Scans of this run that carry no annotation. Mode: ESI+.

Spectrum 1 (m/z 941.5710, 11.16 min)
strong (>30%): 941.561
weak (<5%): 292.888 302.838 342.265 593.127 623.200 650.039 650.387 665.068 674.865 678.223 680.063 690.689 715.036 721.921 738.867 764.338 783.111 793.465 797.366 801.000 808.974 818.897 829.503 883.493 905.378 920.079 936.479

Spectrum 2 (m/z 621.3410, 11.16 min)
strong (>30%): 298.047 306.042 405.272 473.338 473.353 473.366 474.340 477.385 599.386 608.538
medium (5-30%): 192.131 217.159 279.086 331.249 343.327 373.812 398.075 417.125 417.755 420.962 427.233 454.248 576.892 590.308

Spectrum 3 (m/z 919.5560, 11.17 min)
strong (>30%): 919.553
weak (<5%): 159.103 309.283 447.260 480.572 562.439 583.436 621.013 622.371 650.391 680.072 746.519 751.363 763.036 806.363 807.892 832.000 834.368 875.543 876.043 876.545 877.024 877.048 894.272 903.698 908.928 915.454

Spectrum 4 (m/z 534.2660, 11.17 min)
strong (>30%): 85.012 103.054 176.057 203.092 220.180 223.096 239.175 246.061 281.309 323.168 339.174 385.286 387.286 411.814 489.815 493.237 493.302 494.259 496.839 497.825 507.280 516.386

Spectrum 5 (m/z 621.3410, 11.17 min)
strong (>30%): 123.049 236.077 473.336 473.355 474.345 497.272 560.518 617.359
medium (5-30%): 93.028 106.077 210.189 310.286 375.183 385.166 391.762 442.023 498.090 518.777 536.091 564.149 572.243 577.013 599.362

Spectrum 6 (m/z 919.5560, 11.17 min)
strong (>30%): 919.551
weak (<5%): 133.089 309.269 350.387 471.862 493.244 588.664 603.693 606.340 675.539 716.707 747.367 748.367 757.498 795.438 854.006 878.972

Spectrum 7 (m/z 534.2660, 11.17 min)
strong (>30%): 220.169 279.133 317.796 366.189 385.181 385.285 386.296 411.810 452.181 489.256
medium (5-30%): 107.974 151.077 151.153 221.136 223.100 263.166 321.063 372.306 395.219 435.220 493.323 496.323 516.296

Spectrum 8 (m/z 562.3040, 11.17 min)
strong (>30%): 105.077 133.089 177.053 209.136 215.090 265.160 317.172 355.254 368.895 372.961 376.710 385.180 416.765 435.165 438.119 443.142 479.261 489.331 498.374 505.308 518.498 519.310 522.346 562.308

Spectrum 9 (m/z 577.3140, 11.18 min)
strong (>30%): 429.320
medium (5-30%): 325.144 372.147 388.448 430.322 481.265
weak (<5%): 215.184 260.843 277.131 298.144 305.187 328.667 387.180 401.998 429.286 494.963 495.073 512.272 516.320 543.831 559.284

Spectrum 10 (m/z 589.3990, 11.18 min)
strong (>30%): 233.236 313.197 385.177 388.244 437.239 446.413 461.243 525.286 549.347 562.344 579.322
medium (5-30%): 309.282 370.123 376.980 416.762 480.210 515.357

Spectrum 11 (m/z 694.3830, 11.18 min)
strong (>30%): 694.387
medium (5-30%): 133.087
weak (<5%): 185.087 309.182 381.140 385.183 390.211 391.166 422.866 483.235 514.264 525.081 580.662 589.200 591.134 619.036 635.381 636.382 649.044 655.243 657.139 660.000 665.723 676.479 684.341

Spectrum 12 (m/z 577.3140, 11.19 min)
strong (>30%): 429.318 429.335
medium (5-30%): 89.061 121.097 141.076 167.091 218.190 233.147 247.102 263.135 280.161 289.056 385.165 385.188 403.194 406.311 430.327 460.407 504.260 559.643

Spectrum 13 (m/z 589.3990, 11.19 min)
strong (>30%): 125.136 133.087 175.134 185.092 195.123 308.213 317.131 388.270 401.166 492.366 529.376 571.838 583.794 583.931 584.258
medium (5-30%): 192.953 263.178 361.769 415.354 432.173 571.024 572.256

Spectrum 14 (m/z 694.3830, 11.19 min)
strong (>30%): 65.904 109.072 391.157 401.165 456.245 510.489 522.153 577.020 579.396 612.088 620.673 621.363 635.433 650.037 683.353 685.833
medium (5-30%): 117.090 418.257 441.269 487.095 607.329 624.126 650.364 681.246

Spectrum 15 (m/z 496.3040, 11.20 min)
strong (>30%): 496.328

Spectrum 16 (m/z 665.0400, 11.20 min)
strong (>30%): 322.197 353.236 383.185 546.961 564.292 564.508 570.955 647.468 649.314
medium (5-30%): 391.178 426.182 517.383 530.755 550.336 573.304 637.051 649.897

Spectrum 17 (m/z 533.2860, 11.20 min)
strong (>30%): 385.291
medium (5-30%): 386.290 386.306 416.320 452.191 459.354 493.293
weak (<5%): 100.114 137.023 244.236 285.208 300.204 385.216 385.229 387.224 409.770 433.262 451.137 462.810 465.283 476.262 481.240 496.838 497.342

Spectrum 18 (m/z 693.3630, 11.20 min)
strong (>30%): 89.060 103.034 223.135 287.153 319.722 343.340 347.173 385.180 440.047 561.358 562.328 579.651 582.215 591.288 605.388 606.193 622.832 623.939 633.019 636.351 646.692 651.901 657.395 665.049 665.389 665.711 681.731 682.708

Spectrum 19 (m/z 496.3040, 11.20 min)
strong (>30%): 496.328

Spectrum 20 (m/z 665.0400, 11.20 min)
strong (>30%): 103.049 199.094 308.080 386.188 387.184 445.111 464.538 485.123 493.028 497.294 515.298 518.366 529.882 548.831 551.281 559.406 620.649 621.364 621.444 624.341 629.368 635.896 636.030 638.033 650.736 652.273

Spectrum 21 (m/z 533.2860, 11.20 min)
strong (>30%): 385.284 385.296
medium (5-30%): 197.018 386.286 496.822 515.304
weak (<5%): 89.060 100.117 169.103 305.283 329.138 357.009 368.290 380.244 386.321 387.227 394.220 410.140 430.219 445.229 445.784 452.265 464.306 489.201 515.264

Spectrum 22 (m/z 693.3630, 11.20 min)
strong (>30%): 693.364
medium (5-30%): 327.202 594.840 630.437 665.051 665.397
weak (<5%): 123.077 215.090 231.041 254.209 333.163 385.185 443.132 465.231 488.761 564.465 565.212 572.363 601.782 620.833 641.327 647.504 664.383 665.427 666.015 672.812

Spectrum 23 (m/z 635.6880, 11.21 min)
strong (>30%): 635.697
weak (<5%): 89.061 157.075 199.107 209.148 283.078 293.098 299.216 385.192 401.149 403.156 462.062 464.109 488.362 508.788 514.971 554.875 562.373 608.404 617.802

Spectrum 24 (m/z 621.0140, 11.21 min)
strong (>30%): 183.107 207.028 323.201 346.149 349.181 393.204 439.229 460.565 505.521 531.415 564.274 570.494 577.335 580.352 583.993 586.301 592.382 600.338 603.512 607.304

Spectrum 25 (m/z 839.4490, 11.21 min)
strong (>30%): 839.439
medium (5-30%): 831.895
weak (<5%): 161.112 301.180 307.157 309.292 371.223 431.180 458.288 496.477 523.329 523.461 538.313 597.968 603.807 633.862 638.721 657.450 682.726 687.407 721.411 757.319 757.339 759.323 797.987 798.350 799.403 822.417

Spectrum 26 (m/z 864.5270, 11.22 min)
strong (>30%): 864.532
medium (5-30%): 89.022 105.071 105.076 133.089 147.073 147.081 209.131 221.141 234.140 235.142 238.134 309.285 329.190 377.211 491.270 569.416 639.352 693.226 747.368 786.499 787.458 823.305 831.485 847.499 847.533 848.510 853.511

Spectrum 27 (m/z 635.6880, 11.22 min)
strong (>30%): 93.076 133.093 177.167 223.142 309.290 329.117 338.289 348.801 381.382 385.170 385.205 420.314 422.926 426.303 434.262 448.250 479.312 487.354 524.273 533.755 580.357 591.333 591.660 607.378 621.036

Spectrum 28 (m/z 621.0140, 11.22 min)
strong (>30%): 94.078 117.098 121.099 137.141 207.101 240.132 258.237 268.186 281.125 291.164 301.126 311.196 373.745 397.128 408.356

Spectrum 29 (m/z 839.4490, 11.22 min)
strong (>30%): 839.445
weak (<5%): 406.223 437.321 571.087 577.300 621.031 633.362 657.883 679.747 686.318 700.021 720.072 733.632 759.328 759.349 766.826 796.462 798.363 798.948 799.281 809.992 810.462 810.486 810.982 817.443 823.700 827.320 831.437

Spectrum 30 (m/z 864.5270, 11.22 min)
strong (>30%): 831.493 864.540
medium (5-30%): 116.088 133.080 133.086 175.096 209.136 235.131 265.159 266.171 309.197 319.062 329.196 394.200 419.266 478.278 585.263 628.441 639.377 651.040 692.982 759.451 781.309 798.325 831.992 847.475 847.492 848.494

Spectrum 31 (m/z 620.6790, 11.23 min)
strong (>30%): 133.090 179.146 234.094 262.129 271.164 279.098 302.056 322.160 413.118 495.062 512.113 518.936 527.276 561.343 563.933 578.356 595.331 602.566 609.648 611.222

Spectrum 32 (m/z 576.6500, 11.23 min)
strong (>30%): 137.058 201.132 292.258 306.200 331.098 335.169 367.733 377.166 499.924 504.395 506.280 517.245 521.375 542.502 565.447
medium (5-30%): 143.105 258.957 318.174 353.231 399.323 416.276 465.312 508.207

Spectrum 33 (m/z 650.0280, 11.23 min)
strong (>30%): 650.035
medium (5-30%): 496.326 568.832
weak (<5%): 59.055 288.141 309.289 314.154 316.256 375.232 467.818 474.198 481.284 486.312 529.615 561.905 584.402 605.047 605.304 606.020 618.351 637.623

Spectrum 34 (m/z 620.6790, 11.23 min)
strong (>30%): 136.048 167.123 298.086 305.106 363.783 495.810 586.361 592.348 597.276 605.337
medium (5-30%): 133.090 187.113 282.178 453.199 479.747 498.307 529.296 567.311 573.232 574.325 577.943 579.263 609.321

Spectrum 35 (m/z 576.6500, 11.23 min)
strong (>30%): 80.948 105.070 144.082 174.122 199.036 264.167 296.142 303.261 341.206 397.791 403.162 496.275 511.358 518.184 535.180 535.252 536.360 546.847

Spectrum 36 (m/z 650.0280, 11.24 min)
strong (>30%): 89.067 101.060 137.094 140.070 153.089 242.824 254.178 309.283 310.225 310.287 359.195 384.812 386.191 434.377 461.114 478.401 539.675 541.214 543.525 544.923 551.351 582.349 584.040 584.086 584.365 626.803 630.047

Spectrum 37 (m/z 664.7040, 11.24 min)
strong (>30%): 81.074 163.084 174.957 211.110 309.277 357.182 359.181 360.699 390.302 485.106 518.338 542.807 552.316 583.150 603.401 607.041 621.052 644.388 653.664
medium (5-30%): 244.859 279.183 397.685 496.313 635.402

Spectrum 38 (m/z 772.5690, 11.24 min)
strong (>30%): 157.122 157.135 215.166
medium (5-30%): 99.084 101.099 115.077 117.089 216.171 223.111 233.177 309.253 309.276 331.265 343.188 477.829 524.350 691.448 693.460 693.489 702.453 730.922 733.323 741.021 743.461 743.947 743.968 744.441 765.509

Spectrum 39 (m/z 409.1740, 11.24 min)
strong (>30%): 116.051 116.058 172.117
medium (5-30%): 109.106 141.075 220.083 247.178 333.176 351.224 369.202 369.229 392.223
weak (<5%): 57.071 59.989 69.036 95.084 100.074 117.062 135.113 156.143 156.947 200.193 206.890 245.052 250.917 305.005 369.138 392.264

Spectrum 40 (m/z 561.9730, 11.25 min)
strong (>30%): 205.122 386.185 440.152 561.980
medium (5-30%): 119.957 149.022 166.116 224.132 263.033 265.115 282.204 337.187 363.231 366.292 387.192 403.159 433.199 437.229 439.127 439.805 443.142 455.439 486.735 516.289 522.379

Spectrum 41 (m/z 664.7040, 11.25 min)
strong (>30%): 99.050 155.084 238.092 252.176 298.158 309.289 335.223 338.072 366.197 374.402 461.109 462.247 507.982 546.655 576.534 587.719 596.375 604.684 607.261 608.400 652.204 656.168 658.259 660.781

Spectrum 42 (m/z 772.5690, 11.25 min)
strong (>30%): 157.123
medium (5-30%): 99.080 99.085 115.062 115.075 117.081 117.093 117.100 158.127 215.151 215.165 273.203 412.992 651.375 656.320 665.057 693.475 743.435 743.948 755.565 772.560
weak (<5%): 186.122 511.828 590.842 621.701 629.080 634.317 710.617

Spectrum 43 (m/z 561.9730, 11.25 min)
strong (>30%): 121.100 139.077 211.099 219.030 224.114 225.125 236.191 241.841 297.174 302.214 319.204 400.275 422.227 443.137 464.865 467.214 516.348 521.042 529.255 541.297

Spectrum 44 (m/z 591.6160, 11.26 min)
strong (>30%): 91.050 134.096 155.151 209.126 213.184 231.119 294.913 387.172 401.883 404.140 483.289 577.312 580.145
medium (5-30%): 60.053 87.046 218.110 309.270 317.393 469.106 551.332 580.647

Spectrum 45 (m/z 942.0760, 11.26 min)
strong (>30%): 163.153 197.072 489.252 529.984 537.314 591.999 625.121 650.810 711.211 722.960 739.185 773.452 828.216 854.012 854.520 855.558 855.674 862.250 875.518 882.469 900.975 905.229 933.961 935.883

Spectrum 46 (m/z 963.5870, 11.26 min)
strong (>30%): 963.579
weak (<5%): 117.089 129.093 173.113 191.126 233.172 291.215 349.277 371.173 443.249 505.153 556.810 578.670 581.452 591.698 632.752 695.065 753.443 765.455 809.974 821.042 838.411 854.540 880.335 920.587 930.171 931.464 946.451

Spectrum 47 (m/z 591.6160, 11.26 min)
strong (>30%): 165.097 177.118 211.107 269.015 300.191 309.277 323.095 401.141 408.870 409.228 434.807 437.238 473.274 490.306 521.657 535.225 542.199 547.986 577.683
medium (5-30%): 238.128 385.172 438.232 563.313

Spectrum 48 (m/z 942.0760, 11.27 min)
strong (>30%): 942.067
medium (5-30%): 910.970
weak (<5%): 175.140 266.873 295.205 445.142 486.477 487.800 554.167 621.011 654.387 661.461 664.696 664.721 812.666 816.899 829.754 851.175 860.239 861.033 861.889 863.007 876.027 882.621 891.494 899.024 925.404 926.425

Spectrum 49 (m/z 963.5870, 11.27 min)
strong (>30%): 963.579
medium (5-30%): 929.937
weak (<5%): 117.089 173.113 233.183 289.197 387.195 503.104 556.408 572.179 601.132 610.202 623.208 670.369 691.129 703.080 739.871 743.762 749.710 776.887 787.968 809.488 831.494 831.519 871.811 912.042 945.936 947.696

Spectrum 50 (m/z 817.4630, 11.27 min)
strong (>30%): 131.109 737.499 787.481 817.458
medium (5-30%): 113.113 170.037 309.281 331.168 388.263 405.850 434.748 435.174 437.053 506.114 520.265 546.867 562.314 615.022 626.022 647.823 668.398 685.529 711.424 737.472 738.520 787.971 788.485 800.507

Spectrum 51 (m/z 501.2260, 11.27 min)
strong (>30%): 379.159
medium (5-30%): 155.070 162.996 169.107 190.933 259.050 267.215 273.102 289.141 295.184 304.277 319.137 326.368 379.091 379.177 385.164 385.187 386.187 397.365 418.184 420.229 454.383 461.259 461.311 473.334 498.381

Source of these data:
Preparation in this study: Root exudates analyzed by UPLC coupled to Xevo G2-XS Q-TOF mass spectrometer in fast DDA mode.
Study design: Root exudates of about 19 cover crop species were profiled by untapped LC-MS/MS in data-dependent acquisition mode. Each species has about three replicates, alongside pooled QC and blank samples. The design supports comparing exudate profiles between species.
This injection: run type: pooled QC
Study: CoverCrop RootExudates LCMS/MS DDA
Keywords: cover crops
Accession: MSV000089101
